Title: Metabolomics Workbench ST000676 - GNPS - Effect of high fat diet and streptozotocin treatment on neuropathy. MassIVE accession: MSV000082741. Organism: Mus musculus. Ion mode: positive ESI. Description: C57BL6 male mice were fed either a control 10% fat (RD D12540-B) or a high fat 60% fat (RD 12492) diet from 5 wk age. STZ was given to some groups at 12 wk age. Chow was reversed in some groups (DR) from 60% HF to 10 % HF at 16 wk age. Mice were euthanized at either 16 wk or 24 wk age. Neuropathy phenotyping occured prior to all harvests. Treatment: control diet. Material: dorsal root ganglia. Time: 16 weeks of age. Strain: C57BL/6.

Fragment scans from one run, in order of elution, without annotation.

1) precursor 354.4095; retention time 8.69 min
354.4083 100
337.3125 2
319.2596 3
312.1894 1
253.2045 1
253.1234 2
247.2388 1
103.0772 2
88.1129 3
74.0988 3

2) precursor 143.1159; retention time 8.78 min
143.1191 100
125.1062 6
102.0930 42
101.1090 66
84.0826 32
83.0857 4
60.0819 3
60.0462 14
59.0635 59
55.0579 3

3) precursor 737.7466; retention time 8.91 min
720.5286 71
720.4987 36
702.5745 100
650.6396 36
632.6306 51
579.5317 29
264.2681 17
179.0005 17
88.1133 71
74.0985 14

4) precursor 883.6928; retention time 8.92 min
883.7041 100
872.7109 89
835.6166 9
835.5791 3
821.4061 3
711.6331 3
698.6158 9
605.5466 2
184.0743 10
146.9810 2

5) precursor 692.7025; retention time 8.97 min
692.7005 37
675.4680 2
581.2083 1
577.5204 47
414.2686 100
413.2658 61
412.9621 2
302.1439 18
301.1415 28
59.0626 2

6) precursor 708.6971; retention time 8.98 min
708.6947 100
663.4520 33
607.3825 17
551.3350 20
495.2780 12
411.3545 8
411.3408 10
409.3355 18
407.3163 10
88.1139 11

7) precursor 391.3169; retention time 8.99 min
279.1582 8
261.1493 2
167.0340 13
149.0233 100
121.0283 2
113.1327 2
71.0875 3
57.0733 2

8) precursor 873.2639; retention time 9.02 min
873.2623 26
870.9072 3
688.6343 5
687.6265 3
185.0763 5
184.0728 100
125.0002 3

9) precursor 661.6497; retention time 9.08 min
644.6432 1
626.6728 1
626.6119 100
624.6093 2
383.3293 2
383.1476 2
360.3547 5
360.3400 2
346.3349 7
301.1443 9

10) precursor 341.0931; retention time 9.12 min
341.0955 100
281.0334 2
281.0100 4
258.9600 3
251.0355 4
229.0400 2
220.9792 6
152.0654 2
88.1171 3
59.0631 3

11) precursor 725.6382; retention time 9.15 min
725.6346 100
665.4875 7
665.4636 24
627.5353 31
609.3922 31
605.5419 13
413.2734 7
335.1444 9
335.1220 10
59.0633 14

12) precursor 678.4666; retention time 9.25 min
661.6511 3
660.6602 1
643.6384 100
642.6354 19
641.6299 5
363.3631 3
362.3571 7
361.3553 6
360.3529 2

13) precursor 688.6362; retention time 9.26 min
688.6428 100
671.4903 5
671.3940 7
393.2931 25
392.3101 4
392.2870 19
391.2896 12
281.1608 6
150.0295 4
149.0234 5

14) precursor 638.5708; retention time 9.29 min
621.3121 100
620.6547 21
620.6056 4
565.2432 20
509.1842 22
453.1217 6
339.2830 4
269.3039 5
268.3001 7
223.0539 5

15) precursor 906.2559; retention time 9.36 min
906.2587 100
889.2300 1
503.1051 1
429.0887 15
415.0389 1
355.0690 10
341.0159 4
295.1019 1
281.0508 3
221.0847 3

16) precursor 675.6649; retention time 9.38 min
675.6660 15
658.6386 3
640.6290 100
360.3521 14

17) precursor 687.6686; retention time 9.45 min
687.6728 100
392.2888 27
391.2828 18
350.3397 8
338.3405 15
280.1637 6
279.1586 10
167.0325 3
150.0265 3
149.0222 14

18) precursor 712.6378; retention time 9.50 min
712.6454 100
677.6517 1
579.5322 9
551.4999 14
523.4783 6
495.4391 29
467.4188 12
467.3936 7
439.3731 35
411.3461 11

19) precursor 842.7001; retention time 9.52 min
842.7081 100
784.5804 2
657.5696 1
641.5333 1
551.5087 4
537.4864 4
523.4725 16
425.3201 4
397.2903 2
184.0713 2

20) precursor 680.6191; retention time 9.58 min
680.6199 31
663.4517 100
607.3908 28
551.3282 20
495.2658 16
439.2010 4
383.1409 1

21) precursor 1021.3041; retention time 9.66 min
1021.3046 100
1003.8556 1
1002.8960 2
1002.8562 1
602.5877 1
383.2831 1
264.2655 1
239.2387 1
59.0630 2

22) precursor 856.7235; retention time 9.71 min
856.7165 100
821.5975 3
791.5479 11
773.5392 8
761.5056 12
551.5062 3
537.4854 12
441.3234 2
425.3244 3
411.3042 2

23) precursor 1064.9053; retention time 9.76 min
1064.8966 60
1046.8921 100
646.6133 2
628.5984 2
620.5978 10
604.5997 1
602.5855 10
590.5849 1
427.3049 1
264.2675 3

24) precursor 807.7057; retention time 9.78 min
807.7101 100
789.6116 2
789.4529 3
772.6432 2
747.5049 2
722.4731 4
709.6057 2
415.2687 2
184.0738 6
59.0633 4

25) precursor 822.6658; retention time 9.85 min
805.7444 25
805.6785 85
787.6697 82
762.3896 11
745.6281 100
577.5163 26
551.5059 28
551.4859 11
550.4765 44
549.4854 57

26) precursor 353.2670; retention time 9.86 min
353.2620 100
292.8601 3
256.8818 2
248.9819 7
232.9174 5
128.9540 2
127.0842 10
87.0976 2
75.1024 14
74.0976 45

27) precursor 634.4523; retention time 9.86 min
634.4470 100
617.5564 2
617.4544 2
617.4271 14
573.4020 2
491.2810 4
291.2316 2
252.2573 2
165.0933 2
121.0683 2

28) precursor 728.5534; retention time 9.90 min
728.5604 100
726.2560 2
726.2408 3
710.5919 4
693.6592 7
587.5440 19
462.2926 2
390.2929 2
390.2726 22
339.2916 36

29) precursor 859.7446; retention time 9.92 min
859.7502 100
842.6800 1
842.5366 1
799.5658 1
774.5300 1
764.5105 4
674.6174 3
469.3157 1
184.0708 2
59.0633 3

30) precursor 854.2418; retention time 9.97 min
854.2352 100
837.5651 5
837.2634 2
819.6463 3
613.8889 24
612.8846 4
580.5449 3
550.7797 8
549.7782 41
548.7801 4

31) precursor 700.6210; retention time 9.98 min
700.6203 82
683.6019 100
602.5512 4
602.5211 7
602.5005 5
580.5344 6
537.5005 5
413.3085 26
161.0291 3
143.0164 11

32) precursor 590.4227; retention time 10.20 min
590.4259 100
573.4111 15
573.3967 9
573.3674 1
529.8972 3
447.2549 3
423.2899 5
291.2356 11
247.2055 3
89.0576 2

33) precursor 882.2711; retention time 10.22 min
882.2722 100
877.7028 4
611.8837 7
610.8697 8
609.8685 9
581.8306 6
580.8270 7
579.8250 15
578.8196 18
577.8082 16

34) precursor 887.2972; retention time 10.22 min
887.2966 100
615.8815 1
614.9308 1
614.8947 12
613.8881 5
612.8826 1
583.8525 1
582.8409 26
581.8345 15
580.8400 1

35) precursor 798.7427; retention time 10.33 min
798.7502 100
553.5330 3
553.5069 16
552.5102 21
539.4685 3
525.4783 32
524.4777 24
523.4645 7
391.2872 17
149.0222 3

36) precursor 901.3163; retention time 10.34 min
901.3159 100
853.7465 2
853.7134 4
853.6871 2
613.8982 6
613.8760 2
612.8834 18
601.5104 3
597.8608 17
596.8560 29

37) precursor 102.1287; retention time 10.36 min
102.1283 100
84.0851 2
74.0983 7
72.0830 1
61.0822 1
60.0842 30
60.0477 64
58.0678 9
57.0732 2
53.0041 1

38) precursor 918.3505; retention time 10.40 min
918.3509 99
915.4166 5
615.8947 8
615.5229 6
614.8984 36
613.8903 100
612.8843 37
611.9191 6

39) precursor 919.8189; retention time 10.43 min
615.8998 19
614.8953 100
613.8919 54
612.8846 4

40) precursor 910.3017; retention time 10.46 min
910.2999 100
612.8843 3
611.8801 6
610.8684 8
609.8641 11
608.8601 12
607.8523 16
606.8436 16
605.8419 12
604.8284 1

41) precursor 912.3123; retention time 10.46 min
912.3129 100
909.3762 1
613.8886 3
612.8810 6
611.8751 10
610.8701 14
609.8652 20
608.8587 21
607.8531 19
606.8466 2

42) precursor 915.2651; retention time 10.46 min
912.4003 2
614.8926 4
613.8914 26
612.8841 64
611.8783 100
610.8726 94
609.8662 11

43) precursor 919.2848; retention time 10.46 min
916.4139 2
615.8974 10
614.8948 100
613.8909 67
612.8870 6

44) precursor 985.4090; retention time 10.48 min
985.4009 100
925.3106 3
919.2606 7
88.1143 10
86.0745 2
86.0684 1

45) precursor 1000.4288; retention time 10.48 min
1000.4194 100
918.2986 30
918.2463 3
915.2420 3
613.9041 22
102.1335 9
100.1229 3
100.1137 3

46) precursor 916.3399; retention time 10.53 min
916.3383 100
614.8922 1
613.8908 14
612.8850 38
611.8782 42
610.8734 4

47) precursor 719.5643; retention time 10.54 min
719.5744 100
604.5384 3
604.5193 2
578.5317 6
441.3116 5
351.2411 4
351.2185 2
184.0712 2

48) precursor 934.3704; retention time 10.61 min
934.3765 100
917.7977 4
917.7570 6
899.7787 5
857.7245 2
630.9272 3
629.9159 44
628.9098 4
614.8908 3
613.8898 24

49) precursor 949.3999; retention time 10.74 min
949.4025 100
913.4188 1
645.9482 16
644.9398 32
643.9228 2
614.8934 1
613.8961 8
612.8836 13
611.8704 2
301.1411 1

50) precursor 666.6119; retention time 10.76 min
666.6190 48
649.4124 2
648.6298 4
631.5302 2
618.6396 2
610.4031 3
551.4970 4
369.3531 100
147.1153 2
135.1149 2

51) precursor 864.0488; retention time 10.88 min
723.7465 18
590.5477 79
589.5605 25
579.5231 100
578.5151 53
565.5293 8
564.5379 32
88.1171 3

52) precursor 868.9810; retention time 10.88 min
866.0391 3
581.5378 100
580.5355 95
579.5325 49
578.6838 1
254.2555 2
253.2519 2

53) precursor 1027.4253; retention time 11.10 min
1027.4313 100
902.3635 2
761.0187 1
760.0204 14
635.9415 13
634.9353 98
633.9261 11
616.9172 2
534.8433 1
225.1971 1

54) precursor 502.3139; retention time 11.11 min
502.3124 100
485.3636 10
485.3413 17
441.9537 2
359.2054 10
291.2266 3
247.2075 3
133.0818 3
89.0572 2
88.1121 24

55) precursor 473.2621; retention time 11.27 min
473.2655 100
456.2686 2
414.2664 3
413.2671 24
387.9430 2
361.1909 2
357.1429 5
301.1351 3
88.1143 3
59.0622 10

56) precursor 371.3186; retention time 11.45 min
355.2187 29
354.3744 45
268.9789 85
259.1935 40
244.9767 50
241.1767 30
166.9527 30
129.0565 100
88.1135 48
59.0619 55

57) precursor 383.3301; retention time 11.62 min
383.3304 73
301.1391 100

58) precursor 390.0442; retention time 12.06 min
373.3089 11
373.2298 11
355.2782 100
355.2376 15
349.0553 17
346.0264 19
329.9746 10
167.0326 10
149.0222 33
88.1111 20

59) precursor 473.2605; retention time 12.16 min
473.2639 100
415.2889 2
414.2704 7
413.2658 29
361.1918 2
301.1355 2
245.0072 2
226.9958 3
88.1136 3
59.0632 13

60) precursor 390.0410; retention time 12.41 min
373.2919 18
355.2816 100
355.2486 41
355.2242 22
355.0672 14
302.1329 14
256.2670 13
167.0335 12
149.0231 54
88.1126 47

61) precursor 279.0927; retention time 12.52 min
279.0916 1
205.0858 32
149.0232 100
121.0289 23
93.0349 6
65.0412 4
57.0731 4
